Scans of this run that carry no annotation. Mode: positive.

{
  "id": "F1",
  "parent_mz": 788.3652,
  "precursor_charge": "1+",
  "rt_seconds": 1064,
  "mzs": [140.0690,203.1197,226.9495,305.0511,321.0487,336.1806,372.1861,373.2091,385.1510,442.1091,447.1482,461.8198,484.8144,646.2580,659.2253,663.9520,773.0682,788.3734],
  "intensities": [2,1,2,4,1,1,1,2,1,1,1,2,2,2,1,1,1,100]
}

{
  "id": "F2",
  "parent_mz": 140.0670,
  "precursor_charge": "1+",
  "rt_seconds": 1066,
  "mzs": [50.0000,56.9643,60.9870,61.0080,70.0122,79.0190,80.9734,81.0542,84.9591,88.0259,96.0782,98.9842,100.1122,101.1148,102.0131,102.1284,116.0577,140.0692],
  "intensities": [5,39,12,19,5,8,27,6,3,3,7,100,12,6,8,5,3,4]
}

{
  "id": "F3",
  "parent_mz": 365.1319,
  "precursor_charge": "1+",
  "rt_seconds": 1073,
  "mzs": [73.0643,101.0591,105.0308,116.0659,147.1150,151.1286,164.0727,238.1237,243.1004,292.1259,306.1498,325.0746,328.1545,334.2060,337.1495,339.2458,351.2455,365.1347],
  "intensities": [6,8,12,11,7,5,10,6,7,6,14,5,5,6,7,5,8,100]
}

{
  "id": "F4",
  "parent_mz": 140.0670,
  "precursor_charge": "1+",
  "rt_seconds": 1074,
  "mzs": [56.9643,60.9858,61.0083,70.0121,79.0166,80.9735,83.0487,83.0603,88.0232,88.9928,96.0798,98.9843,100.1119,102.0936,102.1268,109.0893,123.0875,128.0610],
  "intensities": [52,12,7,11,29,28,8,5,2,3,13,100,5,2,9,4,4,7]
}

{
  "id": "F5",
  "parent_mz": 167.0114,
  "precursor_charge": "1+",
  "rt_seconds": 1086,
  "mzs": [65.0378,84.9592,88.9819,92.0497,93.0563,98.9873,107.0849,119.0673,128.0263,129.0301,130.0244,141.0696,159.0794],
  "intensities": [5,4,2,68,12,3,2,2,100,4,6,3,3]
}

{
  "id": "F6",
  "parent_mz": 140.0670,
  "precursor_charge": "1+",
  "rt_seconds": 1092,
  "mzs": [52.9998,56.9648,58.8942,60.9866,61.0062,62.9642,70.0121,77.0165,79.0165,80.9736,88.0226,96.0789,98.9844,100.0749,100.1126,101.1154,114.0925,140.0673],
  "intensities": [4,44,3,12,6,3,5,4,11,54,5,9,100,8,31,9,3,3]
}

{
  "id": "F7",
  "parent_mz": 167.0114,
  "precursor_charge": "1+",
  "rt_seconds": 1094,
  "mzs": [65.0377,74.0964,78.9979,79.0532,84.9600,92.0497,93.0577,98.9848,112.0745,123.0919,123.9945,128.0261,129.0295,130.0238,134.0959],
  "intensities": [12,4,2,3,9,54,11,3,4,3,2,100,17,11,3]
}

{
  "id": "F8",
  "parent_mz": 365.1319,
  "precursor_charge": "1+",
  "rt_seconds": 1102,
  "mzs": [59.0594,60.0538,101.0585,106.9525,141.0938,168.9188,178.0835,189.2368,210.0502,216.1379,221.1136,297.2108,324.2175,326.9654,339.2040,341.1678,351.2043,365.1362],
  "intensities": [6,5,21,9,10,9,7,9,5,8,6,6,9,11,10,6,6,100]
}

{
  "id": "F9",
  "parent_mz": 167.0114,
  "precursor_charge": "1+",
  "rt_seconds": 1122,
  "mzs": [65.0385,70.0642,82.0649,84.9594,92.0498,93.0554,128.0262,129.0291,130.0237,137.0698,150.0894],
  "intensities": [5,3,2,3,35,8,100,7,12,2,5]
}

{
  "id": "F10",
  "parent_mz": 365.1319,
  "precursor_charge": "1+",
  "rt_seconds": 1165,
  "mzs": [87.0930,127.0344,163.0767,164.0797,175.0798,217.1586,219.1549,230.1894,243.0988,249.0427,255.0282,262.1370,283.1204,295.2004,306.1945,337.2593,349.2607,365.1363],
  "intensities": [4,4,4,6,4,5,4,7,11,8,6,7,6,5,4,5,4,100]
}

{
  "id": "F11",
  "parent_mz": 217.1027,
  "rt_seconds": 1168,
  "mzs": [55.9342,65.0365,119.0486,124.9663,134.0692,146.0988,161.0833,162.0869,175.0987,175.1485,176.1027,176.1299,177.0014,190.1222,203.0954,203.1442,204.0969,217.1046],
  "intensities": [6,5,7,7,8,6,82,15,100,5,7,9,4,9,25,4,10,51]
}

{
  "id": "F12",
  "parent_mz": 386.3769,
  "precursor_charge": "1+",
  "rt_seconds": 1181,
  "mzs": [75.0252,76.0247,89.0587,102.0747,104.0523,120.0843,122.0620,132.0834,133.0854,152.1073,185.1208,249.1404,250.1747,269.2111,324.2094,342.3192,370.2217,386.3810],
  "intensities": [28,7,15,9,7,19,5,13,8,6,5,6,6,7,5,6,5,100]
}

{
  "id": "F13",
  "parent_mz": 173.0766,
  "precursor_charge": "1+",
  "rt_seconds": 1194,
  "mzs": [53.9391,59.0483,59.0623,85.0750,105.0598,109.0975,116.0728,118.0858,132.0067,134.0600,135.0471,136.0202,146.1065,148.1226,157.0896,159.1013],
  "intensities": [22,20,13,25,17,30,25,100,35,13,26,62,39,2,14,22]
}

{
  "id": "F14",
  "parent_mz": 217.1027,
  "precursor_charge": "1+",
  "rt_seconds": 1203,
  "mzs": [59.0483,71.0702,96.9600,97.1032,116.9720,124.9695,125.0977,133.0652,139.0891,161.0562,161.0971,162.0890,163.0761,175.1475,189.0891,202.1555,209.1347,217.1055],
  "intensities": [10,15,11,14,12,12,8,19,11,7,7,18,12,10,9,8,12,100]
}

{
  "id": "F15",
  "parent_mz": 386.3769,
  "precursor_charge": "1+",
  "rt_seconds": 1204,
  "mzs": [61.0091,75.0260,76.0260,89.0603,90.9763,93.0363,102.0735,104.0528,120.0837,122.0613,138.1266,140.0689,164.1062,217.1483,251.1136,306.0661,332.1496,386.3807],
  "intensities": [5,35,5,5,3,6,7,10,7,3,4,3,3,5,4,3,3,100]
}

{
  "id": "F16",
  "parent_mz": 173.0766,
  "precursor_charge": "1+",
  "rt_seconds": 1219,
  "mzs": [59.0590,60.0564,82.0626,84.0805,88.0130,96.0425,108.0170,116.9773,117.0729,131.9313,133.0653,133.1031,135.0439,155.1273,157.0977,159.1216],
  "intensities": [81,31,26,17,100,35,53,25,21,33,13,39,40,5,41,61]
}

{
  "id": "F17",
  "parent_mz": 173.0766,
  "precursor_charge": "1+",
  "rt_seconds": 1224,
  "mzs": [56.9711,59.0461,60.0640,91.0416,92.9656,109.0818,119.0826,126.9994,137.1150,142.0756,145.0799,147.1176,149.0210],
  "intensities": [3,50,17,62,35,42,13,55,65,30,79,100,71]
}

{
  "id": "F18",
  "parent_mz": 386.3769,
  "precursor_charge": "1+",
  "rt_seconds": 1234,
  "mzs": [75.0252,89.0582,95.0155,97.1005,104.0524,106.0679,108.0478,120.0818,194.1179,210.1463,299.1572,300.1144,313.1418,331.1300,345.2673,347.1834,370.3456,386.3810],
  "intensities": [53,5,3,5,4,3,4,7,3,3,3,3,6,4,4,9,3,100]
}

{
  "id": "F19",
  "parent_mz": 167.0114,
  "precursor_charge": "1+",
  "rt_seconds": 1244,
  "mzs": [65.0391,84.9594,92.0501,93.0573,128.0263,129.0310,130.0236],
  "intensities": [5,6,34,12,100,5,9]
}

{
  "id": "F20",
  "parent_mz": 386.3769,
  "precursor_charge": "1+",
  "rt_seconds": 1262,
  "mzs": [75.0259,76.0252,77.0053,88.0582,93.0346,102.0735,103.0713,104.0523,104.0698,106.0295,108.0459,120.0842,211.1493,238.1403,300.1154,313.2565,317.2138,386.3816],
  "intensities": [35,6,3,6,3,3,4,7,2,3,2,4,2,3,2,2,2,100]
}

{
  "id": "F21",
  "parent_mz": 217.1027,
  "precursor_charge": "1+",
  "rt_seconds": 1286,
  "mzs": [54.9388,55.9348,81.0668,84.0458,96.9610,97.9935,114.9731,121.1018,124.9650,136.0887,158.0739,162.0889,162.1307,176.1287,181.0753,190.1232,199.1502,217.1048],
  "intensities": [5,7,4,6,9,5,5,16,9,8,11,7,7,10,4,7,18,100]
}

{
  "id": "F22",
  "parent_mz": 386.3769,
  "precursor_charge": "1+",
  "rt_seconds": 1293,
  "mzs": [75.0255,79.0196,88.0584,89.0408,100.0747,102.0401,102.0732,104.0529,120.0424,120.0844,121.0484,122.0621,129.0730,299.2111,347.1838,359.1387,370.3459,386.3811],
  "intensities": [36,2,3,2,1,2,3,5,1,8,1,2,2,1,1,2,2,100]
}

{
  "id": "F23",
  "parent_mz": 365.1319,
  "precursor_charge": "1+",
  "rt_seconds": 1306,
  "mzs": [71.0840,83.0835,98.9849,123.0846,127.0159,134.0601,136.1090,169.1349,218.9056,219.1345,243.1000,245.0223,279.1543,291.1464,324.0728,337.1532,348.1704,365.1356],
  "intensities": [10,5,8,6,11,9,6,6,7,8,9,5,6,12,7,6,7,100]
}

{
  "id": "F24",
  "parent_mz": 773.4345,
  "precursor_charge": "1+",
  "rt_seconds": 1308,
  "mzs": [140.0694,156.0425,192.9398,201.8511,315.1763,399.1119,417.9153,424.1993,477.2796,532.2599,618.1960,671.1251,676.3947,704.4044,769.4177,773.4440],
  "intensities": [3,3,3,1,2,1,1,3,3,6,1,1,1,1,2,100]
}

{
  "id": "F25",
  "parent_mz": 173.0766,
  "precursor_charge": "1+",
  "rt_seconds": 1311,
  "mzs": [94.0677,121.0521,136.0190,146.0850,159.1449],
  "intensities": [57,77,100,40,70]
}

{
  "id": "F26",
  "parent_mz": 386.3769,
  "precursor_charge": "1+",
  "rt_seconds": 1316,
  "mzs": [61.0094,73.0468,73.0647,75.0259,77.0051,87.0436,102.0734,104.0522,119.0677,120.0842,122.0623,127.0937,131.0871,133.0856,152.1046,266.2127,278.1767,386.3816],
  "intensities": [3,2,3,36,2,2,6,6,2,7,3,4,3,2,2,2,2,100]
}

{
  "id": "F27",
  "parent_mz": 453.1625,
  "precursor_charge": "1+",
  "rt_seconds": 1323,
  "mzs": [62.9818,99.1156,107.9669,211.0977,263.1642,276.7714,283.0985,300.1812,301.0912,322.2710,357.1472,368.1941,379.2723,398.2385,413.2635,415.2548,419.3291,453.1671],
  "intensities": [2,2,2,2,1,3,2,5,2,2,2,2,2,2,5,2,2,100]
}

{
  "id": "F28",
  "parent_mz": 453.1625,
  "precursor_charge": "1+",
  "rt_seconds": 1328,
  "mzs": [71.0864,73.0646,84.9114,111.0814,209.1151,285.1610,337.1597,344.1359,351.0588,357.1442,371.1582,371.7633,373.0935,399.2201,413.7768,415.2047,438.3112,453.1675],
  "intensities": [4,2,2,2,2,2,3,3,2,2,4,3,7,2,4,3,4,100]
}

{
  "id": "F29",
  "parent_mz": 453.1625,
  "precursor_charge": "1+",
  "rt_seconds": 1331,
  "mzs": [87.0912,142.9414,158.1484,195.0386,195.1353,201.1638,210.1857,211.0929,257.1648,301.1399,324.9815,355.2355,371.1633,374.0460,413.1930,424.3339,436.2869,453.1688],
  "intensities": [4,4,4,4,6,5,9,4,6,12,4,10,9,4,7,4,4,100]
}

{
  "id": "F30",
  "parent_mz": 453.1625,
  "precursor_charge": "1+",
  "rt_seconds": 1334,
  "mzs": [57.0703,60.0544,217.9532,259.2048,277.9514,318.1322,356.2932,371.0503,371.1573,372.1653,385.1762,394.2892,411.0739,413.2634,415.1681,436.2941,439.2963,453.1676],
  "intensities": [11,19,8,9,15,9,13,12,29,21,16,28,8,8,10,12,23,100]
}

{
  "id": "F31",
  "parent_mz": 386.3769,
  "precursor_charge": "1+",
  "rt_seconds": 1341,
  "mzs": [73.0645,75.0260,76.0263,87.0429,88.0556,102.0734,104.0526,105.0562,120.0842,121.0855,169.1590,226.1590,323.1406,325.3308,341.1939,345.1837,347.1839,386.3811],
  "intensities": [2,33,1,4,1,10,7,2,10,1,2,1,1,1,1,1,2,100]
}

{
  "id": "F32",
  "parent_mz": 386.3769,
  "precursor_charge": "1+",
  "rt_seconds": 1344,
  "mzs": [61.0089,75.0260,76.0251,77.0079,77.0224,83.0491,90.0372,102.0734,104.0522,116.0915,120.0845,121.0826,122.0630,241.0396,302.1183,331.1931,345.2735,386.3813],
  "intensities": [2,30,4,2,3,2,2,5,3,1,8,2,3,2,1,1,2,100]
}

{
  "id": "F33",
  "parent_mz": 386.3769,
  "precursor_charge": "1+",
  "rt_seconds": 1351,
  "mzs": [75.0261,76.0257,77.0232,89.0604,93.0375,102.0733,104.0522,104.0841,118.0667,120.0848,122.0625,134.1042,141.0900,274.0351,321.7961,340.3331,368.3722,386.3814],
  "intensities": [38,4,3,2,1,7,6,3,2,6,2,1,2,1,1,1,1,100]
}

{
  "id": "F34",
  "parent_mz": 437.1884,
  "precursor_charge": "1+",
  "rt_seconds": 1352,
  "mzs": [82.0629,84.0821,176.1517,188.1509,189.1605,215.1766,277.1801,299.2596,303.1220,310.2350,317.1838,334.9687,357.1472,358.1476,368.2530,393.2258,396.0549,437.1938],
  "intensities": [2,2,3,2,2,3,2,4,3,2,3,2,7,2,2,2,2,100]
}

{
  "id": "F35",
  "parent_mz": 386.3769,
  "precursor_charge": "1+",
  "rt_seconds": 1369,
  "mzs": [72.0804,75.0261,76.0269,88.0580,89.0600,93.0352,101.0593,102.0731,103.0739,104.0526,120.0842,122.0636,127.0959,261.1060,354.2985,359.8425,371.2329,386.3814],
  "intensities": [1,34,2,2,1,1,1,9,2,5,6,2,1,1,1,1,1,100]
}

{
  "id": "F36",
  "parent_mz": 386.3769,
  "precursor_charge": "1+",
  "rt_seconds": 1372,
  "mzs": [59.0121,61.0087,75.0258,76.0254,88.0584,89.0605,93.0371,102.0738,103.0764,104.0527,113.0588,120.0840,121.0855,122.0621,134.1000,295.1835,348.1825,386.3811],
  "intensities": [1,1,36,1,1,1,3,9,1,3,1,4,1,1,1,1,1,100]
}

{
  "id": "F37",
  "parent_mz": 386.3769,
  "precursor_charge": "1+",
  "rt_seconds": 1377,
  "mzs": [57.0697,61.0114,73.0647,75.0260,76.0253,77.0227,88.0588,89.0607,93.0366,102.0739,103.0776,104.0529,116.0884,120.0844,122.0637,219.1498,368.3711,386.3813],
  "intensities": [2,2,3,39,3,3,2,3,2,8,2,6,3,11,3,1,3,100]
}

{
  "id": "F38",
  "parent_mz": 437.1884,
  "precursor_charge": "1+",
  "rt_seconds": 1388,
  "mzs": [57.0686,71.0846,85.0773,131.1188,142.9397,157.0634,171.0511,177.1626,190.1603,194.1421,203.1793,269.2660,294.2750,299.2594,357.1483,358.1480,359.1363,437.1926],
  "intensities": [5,4,2,2,2,2,4,2,2,3,3,2,2,22,7,5,2,100]
}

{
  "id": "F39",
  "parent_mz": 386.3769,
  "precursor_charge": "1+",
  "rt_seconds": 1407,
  "mzs": [61.0100,72.0806,75.0257,76.0258,88.0569,93.0349,102.0732,104.0527,116.0906,118.0675,120.0841,122.0646,123.0611,137.0948,269.2482,317.2215,345.2755,386.3816],
  "intensities": [3,3,38,5,3,3,9,6,3,1,10,2,2,2,2,1,2,100]
}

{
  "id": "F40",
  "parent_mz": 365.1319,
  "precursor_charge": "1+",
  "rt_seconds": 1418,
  "mzs": [80.9478,107.9696,155.0859,163.0718,214.1230,226.8724,240.0918,243.0999,244.1034,255.1836,271.2213,281.1012,321.1421,321.2040,324.1597,324.3215,325.1425,365.1361],
  "intensities": [9,8,8,4,5,5,5,6,5,5,5,6,4,6,20,5,5,100]
}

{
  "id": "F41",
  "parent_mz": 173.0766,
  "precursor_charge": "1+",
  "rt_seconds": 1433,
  "mzs": [65.0257,85.0294,86.0600,106.0751,121.0489,122.0642,136.1090,146.0600,160.1234],
  "intensities": [80,33,29,27,64,100,48,18,15]
}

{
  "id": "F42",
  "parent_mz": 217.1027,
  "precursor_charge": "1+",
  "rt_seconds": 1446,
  "mzs": [72.9371,83.0477,96.9625,114.9733,125.0465,135.0793,136.0891,137.0626,159.1020,162.0892,164.1033,175.0847,188.0822,199.1495,203.1414,204.1464,205.1214,217.1055],
  "intensities": [3,19,22,7,6,8,6,7,6,8,5,6,4,6,7,6,29,100]
}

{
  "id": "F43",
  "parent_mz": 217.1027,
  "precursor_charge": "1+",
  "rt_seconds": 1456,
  "mzs": [55.0530,55.9349,93.0515,96.9627,127.1127,133.0540,139.1139,147.1150,149.1200,153.0732,158.0744,177.0892,177.1278,192.1744,203.0714,203.1401,205.1207,217.1051],
  "intensities": [10,8,7,17,5,18,13,8,8,7,5,16,8,7,5,7,26,100]
}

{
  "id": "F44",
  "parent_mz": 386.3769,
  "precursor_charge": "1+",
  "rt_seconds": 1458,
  "mzs": [61.0089,72.0811,75.0258,76.0252,77.0048,80.9489,90.0367,93.0366,102.0733,104.0529,105.0525,116.0898,120.0841,122.0635,386.3814],
  "intensities": [1,2,39,2,1,1,1,2,5,5,1,1,5,2,100]
}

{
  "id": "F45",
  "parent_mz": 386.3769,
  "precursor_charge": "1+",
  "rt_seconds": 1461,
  "mzs": [61.0109,75.0256,76.0266,77.0049,77.0232,88.0581,89.0414,90.0379,102.0738,104.0528,120.0847,122.0633,242.9388,358.3496,386.3819],
  "intensities": [1,35,1,1,2,1,1,1,6,3,7,2,1,1,100]
}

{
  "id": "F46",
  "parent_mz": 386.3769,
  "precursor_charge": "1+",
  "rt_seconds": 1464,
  "mzs": [75.0260,76.0256,77.0047,77.0229,88.0585,90.0361,93.0364,102.0732,104.0524,116.0890,120.0842,122.0627,269.2455,342.3180,386.3818],
  "intensities": [37,4,1,1,1,1,1,8,9,1,6,2,1,1,100]
}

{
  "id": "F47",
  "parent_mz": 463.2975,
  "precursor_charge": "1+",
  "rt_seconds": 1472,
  "mzs": [85.0997,87.0430,107.9677,111.0423,171.1415,192.9401,206.0027,243.1112,337.1676,357.1461,383.1604,385.1779,385.2948,410.1980,425.2255,430.0291,459.4020,463.3029],
  "intensities": [3,1,2,3,2,1,3,3,1,2,2,2,1,2,2,1,2,100]
}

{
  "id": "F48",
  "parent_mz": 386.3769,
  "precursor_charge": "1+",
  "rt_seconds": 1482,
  "mzs": [61.0094,72.0810,75.0259,76.0272,77.0052,88.0582,93.0370,102.0735,104.0522,116.0890,120.0840,122.0626,310.3452,342.3172,386.3813],
  "intensities": [1,1,32,3,1,1,2,4,4,1,5,2,1,1,100]
}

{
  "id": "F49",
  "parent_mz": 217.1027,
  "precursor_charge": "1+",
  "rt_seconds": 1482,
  "mzs": [55.0517,91.0521,111.1143,114.9723,123.0453,124.9708,135.0826,146.0942,150.1149,159.0753,162.1268,163.0409,177.0889,178.1208,185.0951,201.1399,205.1255,217.1035],
  "intensities": [3,2,6,11,10,3,2,6,3,2,2,3,2,5,7,18,21,100]
}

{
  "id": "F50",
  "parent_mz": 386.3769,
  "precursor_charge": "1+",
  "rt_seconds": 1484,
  "mzs": [61.0101,72.0810,75.0260,76.0259,77.0231,88.0570,93.0349,99.0631,102.0736,104.0527,116.0889,120.0845,121.0864,122.0645,340.3393,386.3817],
  "intensities": [1,1,33,1,2,2,1,1,6,5,1,5,1,1,1,100]
}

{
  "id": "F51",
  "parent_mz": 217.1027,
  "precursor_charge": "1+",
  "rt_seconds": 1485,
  "mzs": [95.9645,96.9600,97.0991,105.0344,123.0839,124.9693,132.0783,133.0973,135.0793,136.0414,148.0733,149.1003,177.0801,200.0283,202.1211,203.1457,206.1264,217.1039],
  "intensities": [7,29,11,6,9,15,5,9,21,8,25,7,7,16,5,10,5,100]
}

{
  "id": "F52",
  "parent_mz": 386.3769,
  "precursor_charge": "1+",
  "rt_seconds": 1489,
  "mzs": [61.0098,72.0809,75.0257,76.0275,77.0048,77.0229,88.0572,102.0734,104.0526,116.0888,120.0840,122.0634,386.3813],
  "intensities": [1,1,34,2,1,1,1,5,6,1,5,1,100]
}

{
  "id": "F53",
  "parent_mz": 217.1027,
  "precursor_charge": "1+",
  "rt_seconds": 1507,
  "mzs": [55.0534,57.0742,77.0410,81.0327,83.0836,107.0839,125.0943,149.0585,163.0772,164.0421,164.1243,189.1512,202.1214,203.0661,203.1400,204.9275,205.1277,217.1044],
  "intensities": [13,18,10,7,10,8,14,15,11,7,7,7,11,10,11,11,7,100]
}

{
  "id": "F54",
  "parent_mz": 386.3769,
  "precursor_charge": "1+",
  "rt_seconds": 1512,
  "mzs": [61.0097,75.0259,76.0259,77.0054,77.0234,88.0586,90.0366,93.0367,102.0735,104.0527,116.0900,120.0845,122.0631,386.3824],
  "intensities": [1,33,3,2,1,1,1,1,7,6,1,7,2,100]
}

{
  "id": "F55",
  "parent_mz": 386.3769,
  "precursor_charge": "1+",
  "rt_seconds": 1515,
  "mzs": [75.0260,76.0262,77.0054,88.0574,93.0366,102.0734,104.0526,116.0878,120.0844,122.0626,325.3293,386.3820],
  "intensities": [37,2,2,1,1,8,5,1,6,2,1,100]
}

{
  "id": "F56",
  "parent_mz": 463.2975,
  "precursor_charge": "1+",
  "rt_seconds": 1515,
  "mzs": [82.9450,97.0276,127.0385,134.9944,153.0029,182.0313,191.0619,225.1086,238.1405,319.2178,357.1510,373.2699,381.3492,385.1776,386.3475,425.1542,425.1970,463.3026],
  "intensities": [1,1,1,1,7,1,2,2,1,1,2,1,1,1,1,1,1,100]
}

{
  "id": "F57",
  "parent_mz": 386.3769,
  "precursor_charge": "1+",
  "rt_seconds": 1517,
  "mzs": [61.0095,72.0809,75.0260,76.0283,77.0229,102.0734,104.0526,105.0539,116.0887,120.0846,122.0632,386.3819],
  "intensities": [2,1,36,1,2,5,5,1,1,6,2,100]
}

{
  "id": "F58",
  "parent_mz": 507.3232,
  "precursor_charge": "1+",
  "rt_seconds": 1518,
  "mzs": [82.9450,112.0527,134.0170,149.1320,168.0622,172.0651,211.0926,243.1569,247.0939,254.2467,293.1372,297.2354,381.1916,449.2489,466.1686,469.2260,492.3006,507.3287],
  "intensities": [1,1,1,1,1,1,1,1,1,1,1,1,1,2,1,1,1,100]
}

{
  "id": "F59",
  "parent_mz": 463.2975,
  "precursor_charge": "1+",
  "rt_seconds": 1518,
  "mzs": [60.0433,87.0464,107.9667,112.0491,197.0798,197.1356,215.0872,261.1049,327.0999,345.7547,357.1480,358.1441,368.2464,377.2021,403.1514,407.1870,425.2822,463.3029],
  "intensities": [1,2,2,1,1,1,1,2,1,1,4,1,1,1,2,1,1,100]
}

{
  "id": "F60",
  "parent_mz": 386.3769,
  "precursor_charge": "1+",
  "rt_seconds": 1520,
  "mzs": [72.0811,75.0258,76.0262,88.0578,93.0358,102.0734,104.0527,116.0882,120.0842,122.0625,386.3816],
  "intensities": [1,35,2,1,1,6,5,1,5,2,100]
}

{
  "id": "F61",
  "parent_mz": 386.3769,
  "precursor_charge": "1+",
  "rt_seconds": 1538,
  "mzs": [61.0098,75.0259,76.0260,77.0050,77.0232,88.0582,93.0363,102.0733,104.0526,105.0554,120.0843,121.0870,122.0632,386.3821],
  "intensities": [1,31,2,1,1,1,1,5,4,1,6,1,2,100]
}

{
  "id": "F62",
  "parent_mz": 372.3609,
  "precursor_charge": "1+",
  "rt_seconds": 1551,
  "mzs": [73.0653,74.0424,75.0257,76.0250,77.0232,85.0994,88.0587,89.0572,90.0379,93.0353,102.0730,106.0686,108.0464,131.0865,255.2299,313.2936,354.3518,372.3655],
  "intensities": [4,4,100,5,3,3,37,3,23,10,8,17,6,5,9,6,6,100]
}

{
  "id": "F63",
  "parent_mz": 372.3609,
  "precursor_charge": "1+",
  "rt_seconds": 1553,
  "mzs": [58.0647,72.0867,73.0645,74.0416,75.0262,76.0262,77.0225,88.0574,90.0365,92.0504,93.0369,102.0704,106.0686,255.2298,299.3496,344.3365,354.3553,372.3658],
  "intensities": [12,3,3,4,90,10,4,20,14,3,4,4,22,4,3,5,3,100]
}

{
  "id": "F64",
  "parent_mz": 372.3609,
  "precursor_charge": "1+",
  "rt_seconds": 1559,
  "mzs": [71.0487,75.0258,76.0275,77.0229,88.0583,89.0605,90.0362,92.0503,93.0376,102.0731,106.0683,107.0672,108.0469,283.2630,332.2197,333.1678,354.3539,372.3649],
  "intensities": [3,93,7,13,41,4,7,3,6,8,30,3,10,4,5,6,5,100]
}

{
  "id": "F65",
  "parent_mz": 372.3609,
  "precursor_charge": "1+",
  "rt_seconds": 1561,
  "mzs": [60.0459,73.0651,74.0430,75.0263,76.0272,88.0577,90.0370,90.0551,93.0357,102.0726,106.0684,107.0709,108.0477,131.0876,133.0648,354.3583,356.3290,372.3653],
  "intensities": [6,4,4,100,5,28,6,3,3,3,14,4,5,3,3,3,3,66]
}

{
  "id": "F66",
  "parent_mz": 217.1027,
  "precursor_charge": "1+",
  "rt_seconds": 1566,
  "mzs": [57.0708,93.0394,95.0874,102.0626,115.0574,118.0625,122.1041,134.0945,159.1145,165.0931,178.1586,182.0822,204.9271,205.0839,205.1210,217.1049],
  "intensities": [4,5,5,2,11,3,4,3,4,3,6,3,3,4,19,100]
}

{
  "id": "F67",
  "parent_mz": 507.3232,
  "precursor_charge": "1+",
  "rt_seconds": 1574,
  "mzs": [82.9228,90.9760,112.0490,133.0851,170.0948,171.0641,183.0998,239.1278,261.1101,267.1550,294.9628,347.1832,352.2636,357.2004,371.1636,381.1877,417.1458,507.3289],
  "intensities": [1,1,1,1,1,2,1,1,1,1,2,1,1,1,1,1,1,100]
}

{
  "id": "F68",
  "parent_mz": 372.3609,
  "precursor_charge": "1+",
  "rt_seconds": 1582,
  "mzs": [61.0087,74.0417,75.0256,76.0275,77.0241,88.0581,90.0360,93.0360,106.0678,119.0840,217.0464,303.2368,317.3068,326.3271,332.3258,334.2697,335.3383,372.3657],
  "intensities": [4,5,100,5,3,20,6,4,7,3,3,3,3,7,3,2,5,72]
}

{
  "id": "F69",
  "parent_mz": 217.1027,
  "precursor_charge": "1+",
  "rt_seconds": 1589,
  "mzs": [80.9463,85.0997,87.0371,95.0844,109.0642,109.1047,118.0661,120.0799,121.1012,131.0834,163.1025,175.1116,178.1206,180.0837,204.1038,204.9318,205.1215,217.1046],
  "intensities": [8,10,5,21,7,4,9,42,16,6,15,9,11,24,14,6,20,100]
}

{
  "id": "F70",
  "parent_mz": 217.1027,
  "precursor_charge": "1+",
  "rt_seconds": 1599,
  "mzs": [57.0691,83.0867,121.0302,130.0758,133.0693,159.1188,173.1277,177.1300,187.1445,188.1160,192.1866,205.1213,205.1406,217.1043],
  "intensities": [6,4,3,8,1,8,3,2,3,14,6,6,10,100]
}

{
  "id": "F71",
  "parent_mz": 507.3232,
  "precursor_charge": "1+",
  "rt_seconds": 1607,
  "mzs": [83.0844,89.0589,95.0833,113.0577,200.8650,243.1228,325.0016,425.2326,463.3312,492.5125,507.3300],
  "intensities": [1,1,1,1,1,1,1,1,1,1,100]
}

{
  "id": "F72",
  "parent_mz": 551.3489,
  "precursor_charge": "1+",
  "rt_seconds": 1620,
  "mzs": [550.6229,551.3550,551.6312],
  "intensities": [1,100,29]
}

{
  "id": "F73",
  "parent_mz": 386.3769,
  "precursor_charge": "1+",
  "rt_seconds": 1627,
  "mzs": [61.0097,75.0256,76.0262,77.0242,88.0572,90.0358,93.0366,102.0730,103.0721,104.0522,120.0841,121.0855,122.0625,124.0598,386.3810],
  "intensities": [1,36,2,1,1,1,2,9,1,7,8,1,3,1,100]
}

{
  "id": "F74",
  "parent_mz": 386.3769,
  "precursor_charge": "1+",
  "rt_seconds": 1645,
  "mzs": [61.0104,72.0808,75.0259,76.0261,77.0239,93.0375,102.0734,104.0529,106.0679,116.0879,120.0842,121.0825,122.0627,197.1166,369.3702,386.3815],
  "intensities": [2,1,42,4,1,4,7,2,1,1,15,1,1,1,1,100]
}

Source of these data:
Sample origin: Streptomyces sp.
Sample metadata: material: mycelium; strain: CBMAI 2043
Title: Endophytic Streptomyces sp. CBMAI 2043
Keywords: Streptomyces, endophytic, Citrus
MassIVE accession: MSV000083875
